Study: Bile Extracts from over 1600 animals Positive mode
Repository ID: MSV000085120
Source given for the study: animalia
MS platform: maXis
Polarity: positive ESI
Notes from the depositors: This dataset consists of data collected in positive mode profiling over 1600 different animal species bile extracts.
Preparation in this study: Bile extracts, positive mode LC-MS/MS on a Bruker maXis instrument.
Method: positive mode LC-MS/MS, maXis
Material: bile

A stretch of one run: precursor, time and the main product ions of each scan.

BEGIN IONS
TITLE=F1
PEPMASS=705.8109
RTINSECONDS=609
705.814 100
687.129 15
686.800 14
226.951 11
703.562 11
687.469 8
703.495 7
703.632 6
634.585 5
702.146 5
704.204 4
158.970 4
703.973 4
362.925 4
639.409 4
635.573 4
702.118 4
702.642 4
702.534 3
365.137 3
294.937 3
682.111 3
END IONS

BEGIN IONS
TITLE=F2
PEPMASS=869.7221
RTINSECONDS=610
869.722 100
615.504 18
321.238 15
613.470 13
319.221 9
226.948 8
616.499 6
867.697 6
867.617 4
293.205 4
587.454 3
320.229 3
613.387 3
798.673 3
551.501 3
641.504 2
421.238 2
614.485 2
617.516 2
313.278 2
549.495 2
614.414 2
END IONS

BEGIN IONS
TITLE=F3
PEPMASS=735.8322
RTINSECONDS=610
421.232 100
733.555 98
732.578 30
422.235 26
226.948 20
601.407 17
158.964 12
233.078 11
733.431 10
362.923 8
505.357 8
215.156 8
546.461 8
599.494 8
194.159 7
667.560 7
311.178 7
133.084 7
732.465 7
563.459 6
184.075 6
301.195 6
END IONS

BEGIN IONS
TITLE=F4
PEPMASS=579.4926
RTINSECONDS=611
579.498 100
577.502 4
311.254 4
577.465 3
211.090 3
210.113 2
210.088 2
576.459 2
541.449 2
325.272 2
576.504 2
297.246 2
577.371 2
539.473 1
311.189 1
342.992 1
541.382 1
95.094 1
END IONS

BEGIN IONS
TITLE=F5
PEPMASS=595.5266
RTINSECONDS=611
595.526 100
593.506 5
413.315 2
592.492 2
399.299 2
592.575 1
198.124 1
111.114 1
526.450 1
443.438 1
312.318 1
491.397 1
283.269 1
END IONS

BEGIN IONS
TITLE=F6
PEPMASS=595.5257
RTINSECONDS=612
595.525 100
593.506 5
340.352 1
399.298 1
413.320 1
414.301 1
593.408 1
226.943 1
132.994 1
592.507 1
509.264 1
200.955 1
158.954 1
415.305 1
END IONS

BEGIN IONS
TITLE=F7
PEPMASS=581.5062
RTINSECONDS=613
581.508 100
579.489 29
579.381 3
578.664 3
311.256 3
579.347 2
311.166 2
579.661 2
385.287 2
226.958 2
242.935 1
325.272 1
312.249 1
578.511 1
158.971 1
537.421 1
147.122 1
539.424 1
240.096 1
399.292 1
END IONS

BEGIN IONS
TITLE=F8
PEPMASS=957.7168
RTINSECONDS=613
957.722 100
226.953 25
421.224 16
158.964 11
422.234 8
955.724 7
955.676 6
954.735 5
953.806 5
822.622 5
953.731 4
824.665 4
896.694 4
755.536 4
955.792 4
671.518 4
107.969 3
897.747 3
955.458 3
430.920 3
200.954 3
351.250 3
END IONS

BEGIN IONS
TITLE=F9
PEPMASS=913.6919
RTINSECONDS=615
913.696 100
226.954 10
158.967 6
421.228 6
843.705 4
911.629 3
911.732 3
911.674 3
910.711 3
643.506 3
844.717 2
422.236 2
291.194 2
844.635 2
216.929 2
910.759 2
284.263 2
825.674 2
177.114 2
910.228 1
597.502 1
841.651 1
END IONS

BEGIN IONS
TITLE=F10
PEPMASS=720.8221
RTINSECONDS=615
717.544 100
720.818 100
718.568 86
226.954 38
421.230 29
491.327 27
117.096 26
225.111 26
718.435 25
717.645 24
331.221 24
717.468 23
583.458 22
273.706 21
184.076 20
243.948 19
186.123 19
291.271 18
617.455 18
226.108 18
312.188 17
215.149 17
END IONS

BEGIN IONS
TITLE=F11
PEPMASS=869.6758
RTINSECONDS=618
869.675 100
613.477 10
319.221 9
615.494 9
321.238 7
587.458 6
293.206 5
614.488 3
616.497 3
226.950 3
551.497 3
867.701 2
322.233 2
283.260 2
867.663 2
320.236 2
588.451 1
798.640 1
866.661 1
617.492 1
641.511 1
865.689 1
END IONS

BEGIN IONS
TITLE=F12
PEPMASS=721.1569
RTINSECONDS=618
719.546 100
721.159 45
718.600 17
718.535 16
717.585 15
421.235 15
717.544 14
718.502 13
226.950 13
234.180 10
186.125 9
583.445 9
717.465 9
719.424 9
649.469 8
233.179 8
718.334 8
403.234 7
650.477 7
651.481 7
431.268 7
117.099 6
END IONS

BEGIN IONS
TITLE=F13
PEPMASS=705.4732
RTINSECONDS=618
705.472 100
226.953 13
703.544 12
702.134 5
701.799 5
186.123 4
686.811 4
702.542 4
703.942 4
158.967 3
702.450 3
703.708 3
702.637 3
175.135 3
703.404 3
200.955 3
681.460 3
687.149 3
273.188 3
362.929 3
215.151 3
685.686 3
END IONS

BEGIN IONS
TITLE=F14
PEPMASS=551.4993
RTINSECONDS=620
551.500 100
298.345 3
355.275 3
548.393 2
549.485 1
296.294 1
549.381 1
208.968 1
130.033 1
479.277 1
335.134 1
END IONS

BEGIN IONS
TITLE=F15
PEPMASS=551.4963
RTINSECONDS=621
551.499 100
153.150 2
298.352 1
369.314 1
549.470 1
299.338 1
199.099 1
127.046 1
347.167 1
157.058 1
212.956 1
138.075 1
END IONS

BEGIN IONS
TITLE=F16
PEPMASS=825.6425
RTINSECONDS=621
825.640 100
823.641 4
226.948 3
216.933 2
421.221 2
823.699 2
158.967 2
335.117 2
822.623 2
759.556 2
457.285 2
619.509 2
822.572 1
822.512 1
755.557 1
133.086 1
757.541 1
686.447 1
621.386 1
255.157 1
284.267 1
555.425 1
END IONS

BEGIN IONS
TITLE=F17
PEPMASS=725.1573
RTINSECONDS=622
685.438 100
725.156 88
591.496 71
686.442 55
706.138 32
722.545 32
421.235 30
706.483 30
721.505 30
721.578 30
115.077 28
723.592 25
706.807 24
721.818 22
592.486 21
723.502 20
701.488 15
722.603 15
335.126 15
707.131 14
707.463 13
705.474 11
END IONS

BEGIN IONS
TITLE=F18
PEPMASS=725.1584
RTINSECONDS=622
725.156 100
685.429 56
591.493 45
706.133 38
706.485 27
721.496 21
421.238 20
686.440 20
721.840 14
706.833 14
722.592 14
722.472 13
186.125 13
723.551 13
686.412 13
723.497 12
721.584 12
721.146 10
592.495 10
706.079 9
706.782 9
335.131 9
END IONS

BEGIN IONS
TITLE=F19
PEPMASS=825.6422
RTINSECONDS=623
825.650 100
421.217 5
823.651 4
823.692 4
158.970 3
822.637 3
823.568 2
352.909 2
216.916 2
200.936 2
335.125 2
689.588 2
799.895 2
822.527 2
322.166 2
657.544 2
687.550 2
422.218 2
195.104 2
443.275 2
488.839 1
169.047 1
END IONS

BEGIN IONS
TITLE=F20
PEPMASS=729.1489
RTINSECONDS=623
727.460 100
685.427 43
421.233 35
686.435 35
727.599 33
706.498 32
591.498 26
706.152 26
706.808 21
726.604 17
725.595 16
592.487 15
725.469 15
707.151 14
706.438 13
726.500 13
725.162 13
725.835 13
595.502 12
726.714 11
725.526 10
726.166 10
END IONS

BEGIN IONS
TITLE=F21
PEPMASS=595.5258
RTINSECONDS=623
595.522 100
593.510 87
226.957 7
158.959 4
190.931 4
593.352 4
189.051 4
593.394 4
END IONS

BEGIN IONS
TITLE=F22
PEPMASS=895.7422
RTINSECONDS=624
895.738 100
319.222 18
613.478 11
615.494 10
321.244 7
639.497 6
226.951 6
320.228 5
614.483 4
641.515 4
577.499 4
639.460 4
599.503 3
640.511 3
893.737 3
578.506 3
616.496 2
641.467 2
643.522 2
95.095 2
587.469 2
667.532 2
END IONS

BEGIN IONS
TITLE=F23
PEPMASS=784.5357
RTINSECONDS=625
781.620 100
782.616 63
719.559 8
781.471 7
421.227 6
226.954 6
226.934 4
END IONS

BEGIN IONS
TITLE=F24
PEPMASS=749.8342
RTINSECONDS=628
747.562 100
421.226 73
422.236 38
270.979 23
226.960 20
746.580 19
725.830 16
678.606 14
216.934 12
617.511 11
679.607 11
437.166 11
223.115 10
421.165 10
680.631 10
680.595 9
678.516 9
175.136 9
117.095 9
491.300 8
197.082 8
679.545 8
END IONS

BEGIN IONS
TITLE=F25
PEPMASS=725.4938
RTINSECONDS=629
725.496 100
685.435 8
706.484 4
706.126 3
706.812 3
686.445 3
421.228 2
723.555 2
722.629 2
722.182 1
722.464 1
721.496 1
591.478 1
722.571 1
115.083 1
186.117 1
705.469 1
216.927 1
721.719 1
721.581 1
701.471 1
409.268 1
END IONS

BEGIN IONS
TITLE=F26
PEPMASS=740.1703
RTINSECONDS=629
737.585 100
738.595 46
421.227 6
605.500 4
END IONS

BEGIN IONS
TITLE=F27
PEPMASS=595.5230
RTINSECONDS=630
595.525 100
593.510 67
593.414 13
226.956 7
312.326 5
158.963 3
311.254 3
325.278 3
294.221 3
176.976 3
593.279 3
END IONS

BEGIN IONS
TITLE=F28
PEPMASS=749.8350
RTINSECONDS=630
747.572 100
421.231 84
422.237 22
226.957 19
321.139 17
678.602 16
726.128 13
746.576 13
678.544 12
679.602 12
197.075 11
725.834 11
747.678 11
216.913 8
706.496 8
352.894 8
679.544 8
315.174 8
226.922 7
747.319 7
491.336 7
229.105 7
END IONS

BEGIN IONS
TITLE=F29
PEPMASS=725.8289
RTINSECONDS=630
725.831 100
685.438 7
706.118 3
706.487 2
686.402 2
723.543 2
686.453 2
186.128 1
706.825 1
685.369 1
216.921 1
723.598 1
215.146 1
421.226 1
722.517 1
705.807 1
722.475 1
335.117 1
438.280 1
707.479 1
722.606 1
721.970 1
END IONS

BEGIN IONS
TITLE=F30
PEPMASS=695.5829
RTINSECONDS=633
695.580 100
693.559 31
226.951 8
421.229 5
693.463 4
693.418 4
692.538 2
631.422 2
217.092 2
216.926 2
218.921 2
309.176 2
693.210 2
417.256 2
423.308 2
465.206 2
508.502 1
139.036 1
421.164 1
619.388 1
422.223 1
221.072 1
END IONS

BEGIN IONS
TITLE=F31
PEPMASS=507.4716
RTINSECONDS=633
507.474 100
373.230 4
171.070 4
158.967 4
107.974 3
184.893 3
301.150 3
215.104 3
95.075 3
END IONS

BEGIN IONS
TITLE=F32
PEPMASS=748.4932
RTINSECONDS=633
709.380 100
421.231 68
710.385 36
711.386 28
710.337 15
200.953 15
270.982 14
422.235 13
745.564 13
226.953 12
725.498 11
746.569 11
709.265 11
746.642 8
678.597 8
679.583 7
725.836 7
336.909 7
725.407 6
421.127 6
712.384 6
321.152 6
END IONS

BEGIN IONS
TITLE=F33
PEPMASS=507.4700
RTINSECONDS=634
507.475 100
505.323 5
505.292 2
END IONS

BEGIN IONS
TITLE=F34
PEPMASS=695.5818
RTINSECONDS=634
695.579 100
693.567 88
226.956 18
421.225 9
158.967 6
216.927 5
693.431 5
693.362 4
299.179 4
END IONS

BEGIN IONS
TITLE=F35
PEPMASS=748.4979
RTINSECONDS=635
709.382 100
421.234 49
710.388 40
711.371 22
422.226 17
746.609 15
725.495 14
226.955 13
725.828 12
745.612 12
745.581 10
726.826 8
711.303 8
746.555 6
726.473 6
724.828 6
726.164 6
135.012 6
679.548 6
725.441 5
744.589 5
710.272 5
END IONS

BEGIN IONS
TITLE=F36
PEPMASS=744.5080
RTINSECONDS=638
421.234 100
744.511 67
741.623 33
741.487 29
742.608 28
270.986 24
725.462 23
742.546 23
740.502 23
725.821 18
336.926 18
725.507 18
725.859 16
678.574 15
678.618 14
200.955 14
740.571 13
741.130 13
226.952 13
175.141 12
724.837 12
726.490 12
END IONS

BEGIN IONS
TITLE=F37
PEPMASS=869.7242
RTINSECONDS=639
869.723 100
613.486 21
319.227 19
226.950 14
321.245 7
293.209 7
615.479 7
585.446 6
291.194 6
320.231 5
614.481 5
362.926 5
587.463 5
322.244 5
867.634 4
599.499 3
588.464 3
867.583 3
573.490 3
551.496 3
95.091 3
613.386 3
END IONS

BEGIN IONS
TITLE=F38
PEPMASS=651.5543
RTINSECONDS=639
651.553 100
649.528 18
226.950 5
649.474 3
158.968 2
176.069 2
158.953 2
243.947 2
337.084 2
281.136 2
648.545 2
415.252 1
369.292 1
249.156 1
175.038 1
251.079 1
125.030 1
172.984 1
583.457 1
518.408 1
132.000 1
336.133 1
END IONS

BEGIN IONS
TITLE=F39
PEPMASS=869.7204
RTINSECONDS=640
869.719 100
319.225 15
613.470 11
226.953 9
614.484 9
615.495 8
293.206 7
321.233 5
587.473 5
867.679 5
320.229 4
597.497 4
551.497 4
613.414 3
616.455 3
430.925 3
867.722 3
109.107 3
421.227 3
615.456 2
573.475 2
585.443 2
END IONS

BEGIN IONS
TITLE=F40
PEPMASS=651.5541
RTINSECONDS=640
651.550 100
649.548 39
226.950 7
335.122 4
648.538 3
176.067 3
337.126 3
312.035 2
500.977 2
369.302 2
315.009 2
128.112 2
587.552 2
623.461 2
257.132 2
649.357 2
581.482 2
336.126 2
227.932 2
423.226 2
475.409 2
336.027 2
END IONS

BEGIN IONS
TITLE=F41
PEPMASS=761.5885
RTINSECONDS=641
761.587 100
421.232 35
226.954 26
211.095 21
505.343 16
759.623 13
422.235 13
757.560 12
551.502 11
506.330 11
216.927 11
758.600 11
321.148 10
158.974 10
759.567 9
477.312 8
184.077 6
146.989 5
239.238 5
573.487 5
131.076 5
758.530 5
END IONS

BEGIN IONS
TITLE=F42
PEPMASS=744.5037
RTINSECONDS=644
744.505 100
421.232 16
725.496 10
726.170 8
725.816 7
200.954 6
725.443 5
270.976 4
741.538 4
675.527 4
742.580 4
336.930 4
741.601 4
740.489 3
741.181 3
720.486 3
115.079 2
726.512 2
226.949 2
742.700 2
741.488 2
742.496 2
END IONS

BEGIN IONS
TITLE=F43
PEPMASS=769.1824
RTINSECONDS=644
226.955 100
703.563 68
362.926 42
727.482 33
633.496 23
704.553 23
430.920 20
767.622 15
701.520 14
294.937 11
728.448 11
705.564 11
702.554 10
728.488 9
634.495 9
704.487 8
158.967 7
769.185 7
705.513 6
375.210 6
703.375 6
767.565 6
END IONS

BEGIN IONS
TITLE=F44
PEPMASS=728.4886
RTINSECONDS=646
728.483 100
685.431 21
725.832 18
726.172 13
686.442 12
725.497 10
421.228 9
726.497 9
226.948 4
685.301 3
137.112 3
687.390 3
726.756 3
725.889 3
725.575 3
320.961 2
422.225 2
725.633 2
320.178 2
321.155 2
439.325 2
599.504 2
END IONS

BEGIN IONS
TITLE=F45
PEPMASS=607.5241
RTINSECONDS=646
607.524 100
200.953 9
605.431 8
605.515 5
565.428 3
605.391 2
336.933 2
135.123 2
405.328 2
135.006 2
199.999 2
499.242 2
END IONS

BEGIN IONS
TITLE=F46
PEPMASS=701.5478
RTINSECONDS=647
701.543 100
319.226 39
226.953 25
320.225 8
158.969 6
633.501 3
362.914 3
405.299 3
321.238 2
430.913 2
699.567 2
699.486 2
294.932 2
331.174 2
632.581 2
END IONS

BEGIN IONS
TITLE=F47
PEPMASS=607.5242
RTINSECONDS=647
607.520 100
200.958 11
604.523 4
270.974 4
605.462 4
336.925 4
605.515 4
158.964 3
604.565 3
97.106 2
387.231 2
END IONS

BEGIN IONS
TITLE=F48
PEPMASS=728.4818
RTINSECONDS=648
728.482 100
685.441 16
685.402 14
686.437 10
725.540 6
725.829 6
725.498 6
725.446 4
726.488 4
726.536 4
226.939 3
591.499 3
158.962 3
726.166 3
200.945 2
336.125 2
361.202 2
661.573 2
687.425 2
421.228 2
211.145 2
210.026 2
END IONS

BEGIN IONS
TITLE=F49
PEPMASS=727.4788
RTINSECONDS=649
727.473 100
685.430 8
725.822 5
686.431 4
421.230 3
725.500 2
725.589 2
383.327 2
593.438 2
335.128 1
226.949 1
642.379 1
687.458 1
321.138 1
674.374 1
660.559 1
685.256 1
687.418 1
725.242 1
725.759 1
337.091 1
158.974 1
END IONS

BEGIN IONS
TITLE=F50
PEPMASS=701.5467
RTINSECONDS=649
701.546 100
319.222 37
226.953 25
158.968 5
319.171 4
699.560 4
320.230 4
405.302 3
421.221 3
321.220 2
698.603 2
END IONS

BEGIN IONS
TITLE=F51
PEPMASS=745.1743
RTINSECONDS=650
745.173 100
421.228 6
725.828 3
743.569 3
226.955 2
743.516 2
725.486 2
726.163 1
186.116 1
677.541 1
726.498 1
422.227 1
225.115 1
701.526 1
742.599 1
270.984 1
675.521 1
743.425 1
742.512 1
619.437 1
703.548 1
741.623 1
END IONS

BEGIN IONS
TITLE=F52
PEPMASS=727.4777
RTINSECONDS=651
727.476 100
421.227 5
685.444 5
685.403 4
686.431 3
725.839 3
725.580 2
725.643 2
361.191 2
725.541 2
225.108 1
413.258 1
725.430 1
725.492 1
591.495 1
593.456 1
181.083 1
226.956 1
335.114 1
134.990 1
146.982 1
321.145 1
END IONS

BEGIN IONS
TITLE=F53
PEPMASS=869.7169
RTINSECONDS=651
869.714 100
613.483 18
319.229 15
319.199 14
226.948 12
321.237 9
614.481 9
293.200 9
158.973 7
615.503 6
362.930 6
552.503 5
573.475 5
587.457 5
733.543 5
585.437 5
588.461 5
867.699 5
701.533 4
733.505 4
733.597 4
111.123 4
END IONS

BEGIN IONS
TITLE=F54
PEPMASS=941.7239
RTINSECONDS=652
941.726 100
871.738 7
226.957 7
939.731 5
870.733 3
939.646 3
362.915 3
872.741 2
421.205 2
871.680 2
873.732 2
603.496 2
827.624 2
421.236 2
811.650 2
158.956 2
335.213 2
603.538 2
283.266 2
602.512 2
869.719 2
825.646 2
END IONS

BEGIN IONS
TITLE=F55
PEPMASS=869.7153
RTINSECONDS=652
869.716 100
319.223 26
613.472 17
226.956 14
614.470 10
291.187 9
733.598 7
293.208 6
867.685 5
587.461 5
615.511 4
734.592 4
731.576 4
551.504 3
321.234 3
586.457 3
362.924 3
588.472 3
575.487 3
320.226 3
265.178 3
641.513 3
END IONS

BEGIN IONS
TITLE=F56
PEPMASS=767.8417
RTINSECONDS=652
727.482 100
226.953 77
701.542 60
728.468 53
362.930 27
703.564 21
430.909 17
702.548 17
765.578 15
729.490 15
703.511 15
745.181 15
422.223 12
745.505 11
745.837 10
764.529 9
294.924 8
158.975 8
191.032 8
763.852 8
701.460 8
727.346 7
END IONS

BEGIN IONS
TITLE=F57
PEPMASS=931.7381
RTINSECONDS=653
931.741 100
226.951 41
158.967 12
929.704 12
929.779 11
927.778 10
928.737 8
421.226 7
727.479 6
365.138 6
294.932 6
797.625 5
927.719 5
353.263 5
843.675 4
659.568 4
865.644 4
911.679 4
869.630 4
311.288 4
647.528 4
662.602 4
END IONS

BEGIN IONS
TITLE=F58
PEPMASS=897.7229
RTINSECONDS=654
895.736 100
319.225 24
613.475 18
613.433 12
320.223 12
226.951 9
158.972 8
614.487 8
615.478 8
291.195 6
641.517 6
639.501 5
321.239 5
585.449 4
640.492 4
END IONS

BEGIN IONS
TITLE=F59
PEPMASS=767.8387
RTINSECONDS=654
226.954 100
727.481 94
701.543 40
728.476 38
430.915 35
362.919 27
745.177 25
744.841 22
727.392 19
294.938 18
702.550 18
421.222 16
745.474 13
703.536 12
765.606 12
764.210 10
763.876 9
422.240 8
498.920 8
729.449 8
764.597 8
632.578 7
END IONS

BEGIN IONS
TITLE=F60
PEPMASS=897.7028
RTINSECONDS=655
897.707 100
895.731 31
319.227 9
226.955 5
613.467 3
347.254 3
639.485 3
321.233 2
291.193 2
614.478 2
641.508 2
320.223 2
158.959 2
616.469 2
895.422 2
615.492 1
END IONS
